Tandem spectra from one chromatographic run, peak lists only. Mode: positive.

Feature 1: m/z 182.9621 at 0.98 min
Dominant: [159.9720]
Major: [113.9671]
Minor: [131.9772 / 177.9792 / 141.9592 / 97.9714 / 115.9820 / 116.9796 / 130.9666 / 163.9350 / 96.9323 / 105.0366 / 136.0689 / 158.9766]
Trace: [118.9331 / 138.0412 / 133.9507]

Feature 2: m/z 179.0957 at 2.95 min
Dominant: [137.0844 / 179.0972]
Minor: [138.0691 / 84.9663 / 121.0624 / 120.0539 / 96.0561 / 150.0164 / 167.9847 / 175.9807 / 161.9661]
Trace: [138.0882 / 151.0816 / 149.9328]

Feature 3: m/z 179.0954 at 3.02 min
Dominant: [137.0837 / 179.0980]
Minor: [119.0554 / 119.9645 / 120.0604 / 87.0507 / 95.0620 / 146.9711 / 166.9848 / 113.9645 / 157.9758 / 151.9861]

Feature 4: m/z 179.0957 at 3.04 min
Dominant: [137.0840]
Minor: [179.0942 / 119.0514 / 95.0615 / 138.0844 / 112.0624 / 107.0629 / 89.0747 / 131.1217 / 152.0685 / 168.9248]

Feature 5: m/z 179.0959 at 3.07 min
Dominant: [179.0948 / 137.0844]
Trace: [120.0602 / 138.0824 / 95.0639 / 161.0854 / 110.0748 / 137.0628 / 86.1001 / 156.0651 / 98.0752 / 155.9841 / 150.0281 / 125.9648 / 135.0627 / 162.0882 / 165.9717 / 79.0302 / 96.0562 / 82.0163 / 83.0632 / 110.0572 / 133.9495 / 134.9896 / 153.0341 / 100.0421 / 141.0325 / 161.9726]

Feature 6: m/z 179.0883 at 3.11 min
Dominant: [137.0835]
Minor: [86.1036 / 96.0558 / 161.0825 / 95.0620 / 121.0641]

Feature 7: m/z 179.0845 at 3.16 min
Dominant: [137.0856]
Minor: [146.9656 / 119.0505 / 149.0984 / 120.0548]

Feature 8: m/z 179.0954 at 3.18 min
Dominant: [137.0838]
Major: [179.0936]
Minor: [110.0724 / 120.0565 / 138.0846 / 136.0920]
Trace: [161.0726 / 138.0671 / 149.9445]

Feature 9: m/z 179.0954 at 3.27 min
Dominant: [137.0833 / 179.0962]
Minor: [95.0636 / 138.0865 / 151.0807 / 161.1258 / 119.0502 / 91.0454 / 131.9735]
Trace: [151.0390 / 155.9749 / 146.9411]

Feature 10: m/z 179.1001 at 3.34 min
Dominant: [137.0845]
Minor: [111.0775 / 95.0599 / 122.0258 / 132.0880 / 85.0314 / 121.0632 / 136.9293 / 110.0747]
Trace: [155.9792 / 119.0533 / 161.0878 / 173.0464]

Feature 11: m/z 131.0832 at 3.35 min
Dominant: [131.0830]
Major: [86.1000]
Minor: [86.0600 / 84.9633 / 83.0565 / 110.0220 / 113.0719 / 112.0818 / 114.0530 / 120.9724]

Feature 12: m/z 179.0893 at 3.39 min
Dominant: [137.0840]
Minor: [172.9553 / 95.0632 / 152.0832 / 162.0766 / 161.0793]

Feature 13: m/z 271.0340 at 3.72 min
Dominant: [156.0133]
Major: [271.0337]
Minor: [108.0471 / 116.0282 / 157.0178]
Trace: [158.0130 / 109.1042 / 92.0514 / 226.2169 / 252.2061 / 120.0605 / 137.9659 / 151.1195 / 205.0555 / 109.0559 / 146.9649 / 85.1050 / 133.0720 / 125.1090 / 109.9546 / 177.9772 / 169.9904 / 264.9346 / 269.1873 / 226.0836]

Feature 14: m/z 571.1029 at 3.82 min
Dominant: [301.0752]
Major: [293.0136]
Minor: [294.2041 / 154.0944 / 303.0683 / 304.0734 / 461.2864 / 534.9086 / 319.0892 / 344.9230 / 491.2030 / 302.0764 / 145.0081 / 398.0663 / 410.3983 / 315.1955 / 292.9356 / 279.0917 / 555.0989 / 246.9944 / 368.0753 / 427.2722 / 538.4360 / 295.0006 / 311.0242 / 350.1493 / 569.3085 / 310.9189]

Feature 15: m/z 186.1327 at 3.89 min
Dominant: [163.1174]
Major: [181.1271 / 75.0279]
Minor: [79.0250 / 164.1266 / 145.1040 / 111.0827 / 127.0931 / 159.0778 / 107.0526 / 165.1163 / 165.0005]
Trace: [131.0001 / 169.0640]

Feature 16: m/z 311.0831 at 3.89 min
Dominant: [311.0828]
Minor: [156.0794 / 156.0140]
Trace: [108.0468 / 245.1053 / 92.0527 / 218.0245 / 155.0710 / 154.0634 / 157.0819 / 173.0610 / 157.0174 / 141.0557 / 230.0824 / 236.0365 / 246.1089 / 127.0530 / 93.0583]

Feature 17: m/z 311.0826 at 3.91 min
Dominant: [311.0829]
Minor: [156.0794 / 156.0143 / 108.0476]
Trace: [245.1041 / 92.0519 / 218.0243 / 155.0715 / 157.0835 / 154.0633 / 173.0602 / 230.0823 / 157.0152 / 236.0368 / 141.0564 / 158.0108 / 93.0575]

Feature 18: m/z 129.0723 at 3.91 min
Dominant: [129.0715]
Minor: [111.0946 / 119.9635]

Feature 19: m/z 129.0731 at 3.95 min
Dominant: [129.0725]
Minor: [111.0455]
Trace: [114.9741 / 111.0790 / 113.0440]

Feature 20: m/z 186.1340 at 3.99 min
Dominant: [163.1174 / 181.1283]
Major: [186.1337 / 145.1068]
Minor: [182.1284 / 127.0983 / 95.0163 / 181.9491 / 164.1197 / 79.0244 / 111.0508 / 127.0448 / 163.1805]
Trace: [89.0457 / 143.0892 / 180.0238 / 126.9594 / 163.9448 / 114.9469 / 75.0291 / 159.0924 / 146.9633 / 159.1180 / 163.0170 / 169.0583 / 161.9725 / 117.0745 / 169.1308]

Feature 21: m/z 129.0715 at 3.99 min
Dominant: [129.0725]
Trace: [86.0794]

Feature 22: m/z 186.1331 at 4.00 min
Dominant: [163.1173]
Major: [181.1274]
Minor: [186.1341 / 127.0970 / 75.0284 / 79.0242 / 182.1311 / 93.0358 / 145.1061 / 77.0076]
Trace: [121.0695 / 107.0576 / 125.0999 / 139.0852 / 181.9497 / 165.1225 / 164.1166 / 157.1003 / 153.9559 / 128.9537 / 141.0625 / 163.0765 / 146.9632 / 161.1079 / 89.0456 / 163.9411 / 101.0601 / 105.0403]

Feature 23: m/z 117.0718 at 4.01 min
Dominant: [117.0717]
Major: [115.0569]
Minor: [81.0389]

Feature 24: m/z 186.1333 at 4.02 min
Dominant: [163.1175]
Major: [181.1276 / 186.1317]
Minor: [93.0393 / 145.1059 / 75.0296 / 127.0948 / 182.1259]
Trace: [79.0223 / 95.0176 / 163.9433 / 135.9471 / 163.0410 / 136.9487 / 118.9665 / 128.0988 / 139.0790 / 164.1243 / 76.0277 / 162.9485 / 89.0433 / 119.9724 / 153.9575 / 81.0028 / 118.9419 / 181.9530 / 84.0890 / 135.0851]

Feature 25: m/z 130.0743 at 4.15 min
Dominant: [130.0745]
Minor: [91.0609 / 111.0562 / 85.0777 / 128.0638]

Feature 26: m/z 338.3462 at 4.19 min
Dominant: [338.3438]
Minor: [303.3079 / 336.3185 / 97.1023 / 321.3138 / 151.1534 / 303.7427 / 336.1310 / 111.1202 / 284.1934 / 131.0852 / 149.1393 / 135.1214 / 137.1105 / 99.1210 / 110.1066 / 115.0795 / 194.1081 / 294.0986 / 153.1171 / 81.0729 / 199.0968 / 282.2741 / 319.3123 / 111.0498 / 196.9277 / 239.1334 / 260.9562]

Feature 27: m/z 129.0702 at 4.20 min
Dominant: [129.0726]
Trace: [127.1239 / 111.0828 / 127.0515 / 106.9637]

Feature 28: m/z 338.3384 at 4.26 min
Dominant: [338.3429]
Minor: [321.3153 / 128.1099 / 83.0904 / 109.1056 / 336.3250 / 121.1033 / 137.1358 / 322.3182 / 177.1674 / 331.2169 / 135.1167 / 108.0611 / 181.1700 / 308.8045 / 235.2374 / 303.1936 / 312.2349 / 139.1192 / 277.2273 / 296.3016 / 336.2298 / 153.1684 / 161.0984 / 85.1050 / 142.1268 / 279.2661 / 303.3093]

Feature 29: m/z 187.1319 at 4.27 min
Dominant: [163.1178 / 181.1276]
Minor: [145.1070 / 164.1178 / 127.0935 / 75.0286 / 187.1354 / 182.1272 / 107.0550 / 93.0377 / 146.1065]
Trace: [79.0225 / 159.1212 / 99.0634 / 157.1037 / 181.9543 / 165.1153 / 89.0452 / 129.0723 / 91.0565 / 161.1013 / 77.0083 / 76.0315 / 96.0187 / 128.0963 / 151.0781 / 83.0881 / 135.0862]

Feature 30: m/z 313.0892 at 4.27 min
Dominant: [311.0829]
Major: [156.0794]
Minor: [156.0135 / 108.0481 / 245.1055 / 92.0521 / 157.0812]
Trace: [218.0242 / 173.0603 / 155.0700 / 246.1067 / 158.0139 / 93.0572 / 157.0165 / 230.0789 / 236.0399 / 154.0625 / 141.0558 / 109.0522 / 158.0759 / 125.0594]

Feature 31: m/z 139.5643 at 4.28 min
Dominant: [137.0575]
Minor: [128.0590 / 107.0237 / 138.0434 / 116.9749 / 122.0511 / 97.0796 / 95.9750 / 137.8475 / 136.9438]

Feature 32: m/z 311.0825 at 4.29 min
Dominant: [311.0820]
Major: [156.0791]
Minor: [156.0140 / 108.0462]
Trace: [245.1060 / 218.0235 / 154.0652 / 92.0522 / 157.0815 / 173.0597 / 155.0703 / 157.0160 / 236.0340 / 141.0565 / 230.0800 / 110.0653 / 309.1458 / 158.0114 / 246.1093 / 247.1213 / 293.2856]

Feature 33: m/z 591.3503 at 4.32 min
Dominant: [278.1924]
Minor: [279.1952 / 233.1348 / 191.0864 / 218.1151]
Trace: [205.1055 / 234.1378 / 192.0949 / 117.0718 / 193.1017 / 279.1464 / 204.0918 / 280.1937 / 231.1221 / 179.0851 / 203.0934 / 280.2139 / 484.2404]

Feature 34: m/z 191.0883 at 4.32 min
Dominant: [191.0884]
Minor: [189.0732 / 165.0754 / 178.0792]
Trace: [168.0739 / 164.1565 / 166.0753 / 105.0351 / 107.0874 / 189.0452 / 164.0661 / 168.9638 / 137.9701 / 154.9468 / 175.0598 / 175.1113]

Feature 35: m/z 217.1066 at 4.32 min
Dominant: [217.1065]
Minor: [202.0798 / 203.0873 / 201.9075 / 128.0646 / 215.0852]
Trace: [195.0902 / 175.0387 / 199.0730 / 191.0909 / 180.1831 / 129.1513 / 198.1072]

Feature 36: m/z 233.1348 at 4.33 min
Dominant: [233.1344]
Minor: [91.0573 / 218.1118 / 203.0864 / 205.1025 / 191.0851 / 117.0721 / 202.0791 / 105.0715 / 204.0960 / 155.0891]
Trace: [217.1016 / 192.0934 / 179.0897 / 178.0802 / 189.0707 / 231.1218 / 129.0733 / 190.0779 / 141.0718 / 115.0579 / 215.0873 / 206.1078 / 219.1197 / 155.0645 / 199.1528 / 216.0134 / 193.1027]

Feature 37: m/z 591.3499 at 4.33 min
Dominant: [278.1916]
Minor: [279.1967 / 233.1353]
Trace: [191.0880 / 117.0720 / 205.1029 / 234.1348 / 178.0783 / 278.1373 / 280.1974 / 218.1094 / 192.0948 / 179.0874 / 193.1074]

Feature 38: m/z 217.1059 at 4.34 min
Dominant: [217.1054]
Minor: [203.0871 / 215.0857 / 202.0833 / 204.0862 / 168.0072]
Trace: [193.0929 / 86.0643 / 201.1123 / 203.0598 / 170.9655 / 181.9413 / 191.0844 / 134.8890]

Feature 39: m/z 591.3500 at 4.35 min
Dominant: [278.1920]
Major: [279.1951]
Minor: [233.1352 / 205.1035]
Trace: [191.0875 / 218.1087 / 178.0783 / 117.0735 / 194.1058 / 203.0887 / 179.0852 / 280.1953 / 192.0938 / 234.1380]

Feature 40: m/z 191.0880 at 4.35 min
Dominant: [191.0877]
Minor: [189.0734]
Trace: [165.0706 / 167.9827 / 178.0880 / 157.0117 / 169.9587 / 145.1051 / 164.0566 / 133.0568 / 189.0497 / 81.0717 / 149.9550 / 166.0495]

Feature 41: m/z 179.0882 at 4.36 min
Dominant: [179.0862]
Minor: [177.0694]
Trace: [90.9299 / 91.0557 / 121.0645 / 145.1029 / 161.1043 / 150.0478 / 153.0549 / 119.0522 / 155.9771]

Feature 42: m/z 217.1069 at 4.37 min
Dominant: [217.1063]
Minor: [203.0886 / 202.0803 / 215.0816]
Trace: [164.1599 / 150.9748 / 158.0126 / 172.0756 / 97.9934 / 172.9536 / 204.0928 / 184.0499 / 115.0335]

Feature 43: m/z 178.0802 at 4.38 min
Dominant: [178.0808]
Minor: [119.0533]
Trace: [159.1173 / 176.0703 / 135.1215 / 150.0239 / 163.0823 / 165.1669 / 154.9894 / 105.0375 / 112.9700 / 141.9583 / 153.9379 / 150.0735 / 115.0568]

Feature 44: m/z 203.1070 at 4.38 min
Dominant: [190.0865 / 84.9622 / 110.1016 / 136.0525 / 105.0716 / 141.0172]
Major: [189.0750 / 144.0959 / 165.0715 / 173.0973 / 116.0065 / 138.9660 / 200.0698 / 178.9677]

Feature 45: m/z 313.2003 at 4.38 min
Dominant: [313.1971]
Minor: [271.1552 / 311.1466 / 247.1074 / 145.0198 / 303.0725 / 279.0175 / 289.0341 / 167.0865 / 197.1312 / 163.0070 / 215.0847 / 278.8761 / 102.0695 / 295.1664 / 178.0253 / 311.0790 / 199.0803 / 209.0490 / 264.0605 / 275.1426 / 311.2421]

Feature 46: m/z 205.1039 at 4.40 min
Dominant: [205.1020]
Major: [203.0894]
Minor: [190.0825 / 202.0799 / 189.0697]
Trace: [176.0624 / 165.0768 / 198.9838 / 81.0717 / 129.0733 / 147.0790 / 89.9133 / 178.0816 / 84.9629 / 109.1038 / 203.0604 / 163.9467 / 143.0516 / 175.1208 / 180.9846]

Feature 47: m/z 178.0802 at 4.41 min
Dominant: [178.0803]
Minor: [119.0510 / 176.0609]
Trace: [158.1183 / 151.0526 / 169.0682 / 91.0563 / 151.9543 / 153.9609]

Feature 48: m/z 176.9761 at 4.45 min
Dominant: [152.9923 / 168.0413 / 152.9364 / 134.1018 / 149.0637 / 152.0665 / 154.9425 / 160.1110]
Major: [97.9758 / 160.0744 / 124.0593 / 117.0717 / 128.0588]

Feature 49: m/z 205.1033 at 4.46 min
Dominant: [205.1012]
Minor: [203.0869 / 149.1345 / 131.9781 / 161.0431 / 203.0683 / 83.0849 / 118.0937 / 180.9814 / 189.0791 / 191.0909 / 110.1018 / 202.0861 / 178.0751 / 188.0629]
Trace: [181.9839]

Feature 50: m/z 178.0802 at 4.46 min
Dominant: [178.0809]
Minor: [147.0831 / 97.0153 / 119.0545]
Trace: [133.9873 / 116.0016 / 120.9391 / 155.9781 / 163.0102]

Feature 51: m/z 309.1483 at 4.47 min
Dominant: [309.1463]
Major: [151.1000]
Minor: [307.1616 / 293.2828 / 117.0940 / 211.1632 / 200.7910 / 174.0601 / 275.1502 / 291.0298 / 295.8924 / 194.9493 / 291.2113 / 145.8463 / 249.1274 / 274.1021 / 184.0311 / 215.0879 / 289.2612 / 291.9145 / 221.1204 / 283.0170 / 292.2087 / 114.0895 / 163.0608 / 195.1124 / 290.8904 / 182.0702]

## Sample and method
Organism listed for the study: Homo sapiens
Mass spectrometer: maXis
Preparation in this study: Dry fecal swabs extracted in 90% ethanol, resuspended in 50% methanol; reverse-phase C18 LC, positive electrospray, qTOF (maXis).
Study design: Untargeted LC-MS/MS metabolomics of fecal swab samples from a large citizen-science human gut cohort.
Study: AmericanGut3K dataset
Repository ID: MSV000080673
